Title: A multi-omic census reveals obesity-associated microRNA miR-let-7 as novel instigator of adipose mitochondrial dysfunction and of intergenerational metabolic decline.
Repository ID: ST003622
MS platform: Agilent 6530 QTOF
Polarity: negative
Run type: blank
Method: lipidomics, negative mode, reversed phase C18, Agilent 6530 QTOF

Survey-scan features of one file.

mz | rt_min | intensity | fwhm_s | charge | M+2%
291.201 | 9.52 | 1.8e3 | 60 | - | -
155.006 | 9.54 | 2.7e3 | 8 | - | -
113.074 | 9.55 | 3.5e3 | 5 | - | -
197.052 | 9.56 | 2.3e3 | 18 | - | -
101.006 | 9.57 | 2.5e3 | 9 | - | -
335.040 | 9.57 | 1.8e3 | 9 | - | -
253.034 | 9.60 | 1.8e3 | 31 | - | -
159.080 | 9.61 | 1.8e3 | 3 | - | -
792.861 | 9.63 | 2.2e3 | 7 | - | -
983.005 | 9.63 | 2.2e3 | 28 | - | -
217.125 | 9.64 | 2.6e3 | 8 | - | -
223.143 | 9.65 | 2.8e3 | 3 | - | -
531.004 | 9.66 | 2.3e3 | 114 | - | -
240.982 | 9.67 | 1.9e3 | 112 | - | -
447.032 | 9.70 | 1.8e3 | 11 | - | -
155.003 | 9.72 | 2.8e3 | 12 | - | -
225.016 | 9.72 | 1.8e3 | 14 | - | -
305.220 | 9.73 | 2.4e3 | 6 | - | -
449.004 | 9.74 | 2.5e3 | 121 | - | -
376.104 | 9.74 | 2.0e3 | 179 | - | -
283.035 | 9.74 | 3.0e3 | 34 | - | -
766.728 | 9.76 | 2.1e3 | 7 | 1 | -
810.754 | 9.77 | 1.9e3 | 8 | - | -
417.038 | 9.78 | 2.2e3 | 63 | - | -
335.036 | 9.79 | 2.1e3 | 41 | - | -
288.016 | 9.84 | 1.8e3 | 16 | - | -
101.004 | 9.89 | 2.8e3 | 20 | - | -
217.122 | 9.91 | 2.7e3 | 3 | - | -
269.090 | 9.91 | 2.2e3 | 11 | - | -
220.999 | 9.93 | 1.8e3 | 6 | - | -
628.023 | 9.94 | 2.1e3 | 71 | - | -
341.114 | 9.98 | 2.0e3 | 84 | - | -
219.008 | 9.98 | 1.8e3 | 4 | - | -
253.037 | 10.03 | 1.9e3 | 6 | - | -
151.002 | 10.04 | 1.8e3 | 31 | - | -
283.034 | 10.05 | 2.9e3 | 13 | - | -
101.006 | 10.07 | 2.5e3 | 5 | - | -
269.092 | 10.08 | 2.4e3 | 40 | - | -
221.002 | 10.08 | 1.8e3 | 11 | - | -
288.019 | 10.10 | 2.0e3 | 4 | - | -
283.037 | 10.13 | 2.7e3 | 4 | - | -
160.980 | 10.13 | 1.9e3 | 6 | - | -
101.006 | 10.14 | 2.4e3 | 5 | - | -
365.033 | 10.16 | 2.2e3 | 13 | - | -
613.007 | 10.17 | 2.4e3 | 231 | - | -
155.003 | 10.18 | 2.8e3 | 27 | - | -
221.000 | 10.18 | 1.8e3 | 8 | - | -
587.005 | 10.23 | 2.3e3 | 90 | - | -
256.239 | 10.23 | 2.1e3 | 53 | - | -
649.013 | 10.24 | 1.8e3 | 97 | - | -
225.020 | 10.27 | 1.9e3 | 11 | - | -
197.966 | 10.27 | 1.8e3 | 101 | - | -
321.003 | 10.29 | 2.9e3 | 12 | - | -
155.003 | 10.32 | 2.5e3 | 6 | - | -
447.033 | 10.34 | 2.3e3 | 18 | - | -
159.080 | 10.41 | 2.0e3 | 15 | - | -
288.014 | 10.41 | 1.9e3 | 7 | - | -
309.177 | 10.42 | 1.9e3 | 103 | - | -
422.133 | 10.45 | 3.4e3 | 236 | - | -
225.024 | 10.45 | 1.9e3 | 4 | - | -
101.004 | 10.49 | 2.7e3 | 28 | - | -
341.113 | 10.49 | 2.0e3 | 24 | - | -
253.035 | 10.51 | 1.9e3 | 83 | - | -
225.023 | 10.55 | 2.4e3 | 21 | - | -
221.002 | 10.57 | 1.9e3 | 16 | - | -
253.033 | 10.58 | 1.9e3 | 4 | - | -
288.020 | 10.61 | 1.9e3 | 8 | - | -
389.030 | 10.62 | 1.8e3 | 63 | - | -
155.005 | 10.63 | 2.9e3 | 18 | - | -
531.005 | 10.65 | 2.1e3 | 36 | - | -
277.188 | 10.65 | 2.0e3 | 12 | - | -
920.870 | 10.66 | 1.8e3 | 9 | - | -
775.613 | 10.67 | 3.1e3 | 21 | 1 | 40
217.125 | 10.68 | 2.4e3 | 15 | - | -
179.060 | 10.68 | 1.8e3 | 42 | - | -
307.031 | 10.72 | 1.9e3 | 40 | - | -
101.004 | 10.74 | 2.6e3 | 19 | - | -
441.002 | 10.75 | 2.5e3 | 129 | - | -
447.028 | 10.76 | 2.2e3 | 13 | - | -
288.015 | 10.76 | 2.0e3 | 4 | - | -
365.033 | 10.81 | 2.5e3 | 39 | - | -
256.239 | 10.81 | 2.2e3 | 139 | - | -
539.001 | 10.84 | 3.5e3 | 297 | - | -
217.126 | 10.85 | 2.4e3 | 5 | - | -
155.003 | 10.86 | 2.8e3 | 6 | - | -
113.074 | 10.87 | 3.5e3 | 3 | - | -
277.185 | 10.87 | 2.4e3 | 6 | - | -
101.007 | 10.89 | 2.7e3 | 9 | - | -
447.029 | 10.91 | 2.2e3 | 5 | - | -
341.116 | 10.96 | 1.9e3 | 11 | - | -
447.035 | 11.00 | 2.3e3 | 10 | - | -
390.007 | 11.01 | 2.0e3 | 24 | - | -
101.003 | 11.02 | 2.8e3 | 9 | - | -
365.032 | 11.02 | 2.2e3 | 17 | - | -
233.033 | 11.02 | 1.9e3 | 17 | - | -
198.978 | 11.02 | 1.8e3 | 26 | - | -
282.254 | 11.03 | 1.8e3 | 149 | - | -
389.029 | 11.05 | 1.8e3 | 18 | - | -
155.008 | 11.05 | 2.8e3 | 5 | - | -
217.126 | 11.07 | 2.3e3 | 6 | - | -
101.021 | 11.07 | 2.0e3 | 2 | - | -
523.005 | 11.09 | 2.0e3 | 207 | - | -
240.983 | 11.09 | 1.9e3 | 28 | - | -
1053.888 | 11.12 | 3.7e3 | 5 | 1 | 31
155.004 | 11.14 | 2.9e3 | 30 | - | -
283.035 | 11.15 | 3.4e3 | 77 | - | -
449.007 | 11.17 | 2.1e3 | 20 | - | -
520.972 | 11.18 | 1.8e3 | 7 | - | -
217.125 | 11.19 | 2.5e3 | 13 | - | -
288.014 | 11.19 | 2.5e3 | 5 | - | -
389.032 | 11.19 | 2.1e3 | 20 | - | -
98.943 | 11.22 | 1.8e3 | 58 | - | -
101.021 | 11.23 | 1.9e3 | 4 | - | -
531.007 | 11.24 | 2.0e3 | 28 | - | -
155.008 | 11.26 | 2.8e3 | 10 | - | -
499.037 | 11.27 | 1.9e3 | 101 | - | -
520.965 | 11.30 | 1.8e3 | 15 | - | -
288.015 | 11.32 | 2.5e3 | 5 | - | -
225.026 | 11.32 | 1.9e3 | 11 | - | -
151.002 | 11.34 | 2.0e3 | 91 | - | -
155.031 | 11.34 | 1.8e3 | 6 | - | -
447.027 | 11.34 | 2.4e3 | 5 | - | -
695.008 | 11.36 | 2.2e3 | 261 | 1 | -
531.008 | 11.36 | 1.8e3 | 17 | - | -
520.972 | 11.42 | 2.1e3 | 4 | - | -
240.100 | 11.46 | 1.8e3 | 58 | - | -
253.036 | 11.47 | 1.9e3 | 5 | - | -
198.979 | 11.48 | 2.1e3 | 29 | - | -
101.007 | 11.49 | 2.1e3 | 5 | - | -
469.205 | 11.49 | 1.9e3 | 40 | - | -
353.206 | 11.50 | 1.9e3 | 32 | - | -
101.002 | 11.51 | 2.5e3 | 14 | - | -
341.113 | 11.51 | 2.0e3 | 62 | - | -
449.005 | 11.53 | 1.8e3 | 2 | - | -
225.028 | 11.55 | 1.8e3 | 9 | - | -
101.000 | 11.57 | 2.2e3 | 4 | - | -
520.965 | 11.58 | 1.9e3 | 8 | - | -
471.033 | 11.58 | 1.9e3 | 18 | - | -
159.080 | 11.59 | 2.6e3 | 18 | - | -
383.176 | 11.59 | 2.5e3 | 84 | - | -
288.021 | 11.60 | 2.8e3 | 5 | - | -
449.004 | 11.62 | 2.3e3 | 2 | - | -
288.016 | 11.64 | 2.7e3 | 19 | - | -
155.003 | 11.65 | 2.9e3 | 21 | - | -
447.033 | 11.66 | 2.7e3 | 22 | - | -
605.005 | 11.67 | 2.0e3 | 71 | - | -
335.037 | 11.69 | 3.0e3 | 101 | - | -
225.026 | 11.69 | 2.1e3 | 14 | - | -
441.001 | 11.70 | 2.4e3 | 25 | - | -
341.112 | 11.70 | 2.0e3 | 12 | - | -
283.034 | 11.71 | 2.8e3 | 4 | - | -
531.004 | 11.72 | 1.9e3 | 6 | - | -
300.013 | 11.72 | 3.3e3 | 339 | - | -
288.014 | 11.72 | 2.6e3 | 7 | - | -
472.010 | 11.72 | 1.8e3 | 16 | - | -
217.126 | 11.75 | 2.3e3 | 8 | - | -
447.025 | 11.79 | 2.5e3 | 7 | - | -
305.217 | 11.80 | 4.0e3 | 64 | - | -
422.133 | 11.82 | 2.7e3 | 66 | - | -
307.031 | 11.85 | 2.2e3 | 50 | - | -
155.007 | 11.86 | 3.3e3 | 9 | - | -
335.035 | 11.87 | 2.3e3 | 5 | - | -
209.008 | 11.87 | 2.2e3 | 26 | - | -
240.101 | 11.87 | 2.1e3 | 17 | - | -
203.033 | 11.88 | 2.1e3 | 28 | - | -
449.008 | 11.89 | 2.0e3 | 25 | - | -
469.205 | 11.89 | 1.9e3 | 7 | - | -
217.126 | 11.90 | 2.1e3 | 12 | - | -
155.031 | 11.90 | 1.8e3 | 11 | - | -
225.023 | 11.93 | 1.8e3 | 4 | - | -
447.029 | 11.96 | 2.7e3 | 3 | - | -
389.033 | 11.96 | 2.2e3 | 45 | - | -
101.004 | 11.97 | 3.0e3 | 17 | - | -
687.005 | 11.98 | 1.8e3 | 65 | - | -
288.014 | 12.06 | 2.6e3 | 3 | - | -
341.113 | 12.07 | 2.2e3 | 30 | - | -
283.034 | 12.09 | 3.2e3 | 22 | - | -
389.293 | 12.09 | 2.1e3 | 117 | - | -
288.018 | 12.10 | 3.5e3 | 4 | - | -
447.034 | 12.11 | 2.5e3 | 7 | - | -
253.035 | 12.13 | 2.1e3 | 33 | - | -
217.126 | 12.15 | 2.1e3 | 6 | - | -
209.008 | 12.16 | 2.0e3 | 19 | - | -
471.035 | 12.16 | 1.9e3 | 7 | - | -
151.002 | 12.16 | 1.8e3 | 111 | - | -
447.022 | 12.17 | 2.6e3 | 2 | - | -
449.008 | 12.17 | 1.8e3 | 9 | - | -
553.032 | 12.19 | 1.8e3 | 106 | - | -
389.036 | 12.20 | 2.0e3 | 4 | - | -
447.033 | 12.21 | 2.6e3 | 3 | - | -
520.970 | 12.22 | 2.3e3 | 66 | - | -
855.001 | 12.22 | 1.8e3 | 63 | - | -
159.080 | 12.23 | 2.4e3 | 30 | - | -
867.009 | 12.23 | 1.9e3 | 290 | - | -
155.030 | 12.24 | 1.8e3 | 7 | - | -
288.015 | 12.28 | 3.1e3 | 9 | - | -
447.025 | 12.28 | 2.6e3 | 10 | - | -
198.978 | 12.28 | 2.3e3 | 74 | - | -
531.008 | 12.28 | 1.9e3 | 54 | - | -
613.010 | 12.29 | 2.1e3 | 66 | - | -
390.005 | 12.31 | 2.3e3 | 58 | - | -
225.025 | 12.31 | 2.0e3 | 33 | - | -
283.036 | 12.32 | 3.1e3 | 24 | - | -
217.125 | 12.32 | 1.9e3 | 8 | - | -
305.218 | 12.34 | 4.1e3 | 33 | - | -
485.009 | 12.34 | 3.3e3 | 141 | - | -
288.017 | 12.35 | 3.3e3 | 5 | - | -
446.981 | 12.39 | 2.2e3 | 3 | - | -
240.982 | 12.39 | 2.1e3 | 68 | - | -
155.004 | 12.40 | 3.2e3 | 45 | - | -
374.999 | 12.45 | 1.9e3 | 34 | - | -
291.201 | 12.46 | 2.4e3 | 9 | - | -
217.120 | 12.46 | 2.0e3 | 3 | - | -
253.036 | 12.48 | 2.2e3 | 21 | - | -
529.014 | 12.48 | 2.0e3 | 10 | - | -
469.205 | 12.52 | 2.3e3 | 6 | - | -
159.080 | 12.53 | 2.6e3 | 23 | - | -
308.003 | 12.53 | 1.8e3 | 19 | - | -
225.024 | 12.54 | 2.0e3 | 7 | - | -
217.126 | 12.55 | 1.9e3 | 17 | - | -
155.030 | 12.56 | 1.8e3 | 8 | - | -
203.034 | 12.57 | 1.8e3 | 17 | - | -
277.187 | 12.58 | 2.9e3 | 116 | - | -
587.004 | 12.58 | 2.7e3 | 205 | - | -
101.004 | 12.59 | 2.7e3 | 43 | - | -
240.985 | 12.60 | 1.8e3 | 3 | - | -
469.206 | 12.62 | 2.6e3 | 6 | - | -
341.112 | 12.62 | 1.9e3 | 44 | - | -
956.980 | 12.64 | 2.8e3 | 218 | - | -
390.009 | 12.64 | 2.2e3 | 4 | - | -
233.033 | 12.65 | 2.5e3 | 6 | - | -
307.031 | 12.71 | 2.4e3 | 62 | - | -
447.027 | 12.72 | 2.9e3 | 6 | - | -
551.220 | 12.73 | 1.8e3 | 8 | - | -
225.023 | 12.77 | 2.0e3 | 4 | - | -
209.008 | 12.78 | 1.9e3 | 60 | - | -
611.005 | 12.78 | 2.0e3 | 14 | - | -
529.009 | 12.80 | 2.0e3 | 4 | - | -
101.005 | 12.83 | 2.8e3 | 9 | - | -
520.973 | 12.83 | 1.9e3 | 7 | - | -
422.133 | 12.83 | 1.8e3 | 23 | - | -
159.080 | 12.92 | 2.5e3 | 7 | - | -
288.018 | 12.93 | 4.4e3 | 24 | 1 | -
635.035 | 12.93 | 2.3e3 | 91 | - | -
611.012 | 12.93 | 1.8e3 | 8 | - | -
717.035 | 12.94 | 1.9e3 | 87 | - | -
253.035 | 12.95 | 2.1e3 | 37 | - | -
554.013 | 12.98 | 1.9e3 | 45 | - | -
288.013 | 13.01 | 4.2e3 | 5 | - | -
438.971 | 13.01 | 2.3e3 | 277 | - | -
520.970 | 13.03 | 2.0e3 | 32 | - | -
283.036 | 13.05 | 2.9e3 | 56 | - | -
528.984 | 13.06 | 2.3e3 | 5 | - | -
225.999 | 13.08 | 1.9e3 | 21 | - | -
611.005 | 13.13 | 2.3e3 | 10 | - | -
446.985 | 13.15 | 2.8e3 | 5 | - | -
307.031 | 13.17 | 2.9e3 | 29 | - | -
775.008 | 13.17 | 1.8e3 | 61 | - | -
529.005 | 13.19 | 2.3e3 | 5 | - | -
101.002 | 13.21 | 2.6e3 | 22 | - | -
551.222 | 13.22 | 2.2e3 | 10 | - | -
240.101 | 13.23 | 3.0e3 | 78 | - | -
663.039 | 13.23 | 2.0e3 | 21 | - | -
301.009 | 13.23 | 1.8e3 | 52 | - | -
197.966 | 13.25 | 1.9e3 | 58 | - | -
695.013 | 13.27 | 1.9e3 | 46 | - | -
203.034 | 13.27 | 1.8e3 | 41 | - | -
101.006 | 13.28 | 2.6e3 | 12 | - | -
159.080 | 13.29 | 2.8e3 | 19 | - | -
447.033 | 13.32 | 3.0e3 | 7 | - | -
693.008 | 13.32 | 2.0e3 | 62 | - | -
225.027 | 13.34 | 2.4e3 | 58 | - | -
226.001 | 13.34 | 1.9e3 | 9 | - | -
155.032 | 13.35 | 1.8e3 | 21 | - | -
528.988 | 13.39 | 2.5e3 | 5 | - | -
633.230 | 13.39 | 1.8e3 | 3 | - | -
613.013 | 13.40 | 1.9e3 | 30 | - | -
375.179 | 13.45 | 1.8e3 | 5 | - | -
469.206 | 13.46 | 2.9e3 | 6 | - | -
389.293 | 13.47 | 1.8e3 | 20 | - | -
554.016 | 13.49 | 1.8e3 | 4 | - | -
983.003 | 13.50 | 2.5e3 | 182 | - | -
365.033 | 13.50 | 2.4e3 | 6 | - | -
233.033 | 13.50 | 2.0e3 | 35 | - | -
253.034 | 13.50 | 1.9e3 | 9 | - | -
271.088 | 13.52 | 1.8e3 | 41 | - | -
551.219 | 13.55 | 2.5e3 | 13 | - | -
520.969 | 13.55 | 2.2e3 | 29 | - | -
447.017 | 13.57 | 3.0e3 | 10 | - | -
155.032 | 13.59 | 1.9e3 | 15 | - | -
319.233 | 13.60 | 1.9e3 | 18 | - | -
253.219 | 13.61 | 2.1e3 | 45 | - | -
253.035 | 13.63 | 1.8e3 | 9 | - | -
233.033 | 13.67 | 2.2e3 | 19 | - | -
101.002 | 13.69 | 2.6e3 | 41 | - | -
203.036 | 13.70 | 2.0e3 | 16 | - | -
403.006 | 13.78 | 4.0e3 | 241 | - | -
253.038 | 13.78 | 2.0e3 | 9 | - | -
159.080 | 13.79 | 2.9e3 | 23 | - | -
447.014 | 13.80 | 2.8e3 | 3 | - | -
209.008 | 13.81 | 1.9e3 | 55 | - | -
611.006 | 13.82 | 2.7e3 | 41 | - | -
528.988 | 13.83 | 2.4e3 | 3 | - | -
282.255 | 13.83 | 1.8e3 | 52 | - | -
539.007 | 13.83 | 1.8e3 | 2 | - | -
225.029 | 13.85 | 2.5e3 | 4 | - | -
308.003 | 13.87 | 2.1e3 | 81 | - | -
288.015 | 13.91 | 5.3e3 | 56 | - | -
226.000 | 13.91 | 2.0e3 | 45 | - | -
155.003 | 13.92 | 2.5e3 | 57 | - | -
283.037 | 13.93 | 3.0e3 | 33 | - | -
529.010 | 13.94 | 2.4e3 | 4 | - | -
225.028 | 13.95 | 2.2e3 | 4 | - | -
253.035 | 13.97 | 2.0e3 | 17 | - | -
288.014 | 13.98 | 5.2e3 | 4 | - | -
288.017 | 13.99 | 5.4e3 | 3 | - | -
551.220 | 13.99 | 2.9e3 | 5 | - | -
159.081 | 14.02 | 2.9e3 | 5 | - | -
155.033 | 14.02 | 1.8e3 | 19 | - | -
528.985 | 14.06 | 2.6e3 | 5 | - | -
225.028 | 14.07 | 2.4e3 | 6 | - | -
225.026 | 14.08 | 2.2e3 | 14 | - | -
447.018 | 14.13 | 3.2e3 | 20 | - | -
300.013 | 14.13 | 2.4e3 | 36 | - | -
288.016 | 14.14 | 5.6e3 | 15 | - | -
529.002 | 14.14 | 2.5e3 | 2 | - | -
745.032 | 14.18 | 2.0e3 | 19 | - | -
101.005 | 14.20 | 2.8e3 | 11 | - | -
775.009 | 14.20 | 2.0e3 | 45 | - | -
308.004 | 14.22 | 2.1e3 | 10 | - | -
613.014 | 14.22 | 1.8e3 | 21 | - | -
611.004 | 14.25 | 3.1e3 | 15 | - | -
446.983 | 14.25 | 2.8e3 | 5 | - | -
529.009 | 14.27 | 2.8e3 | 4 | - | -
253.035 | 14.27 | 2.0e3 | 17 | - | -
101.001 | 14.28 | 2.5e3 | 5 | - | -
225.030 | 14.28 | 2.2e3 | 8 | - | -
447.034 | 14.29 | 3.4e3 | 5 | - | -
447.019 | 14.41 | 3.3e3 | 8 | - | -
101.001 | 14.41 | 2.6e3 | 3 | - | -
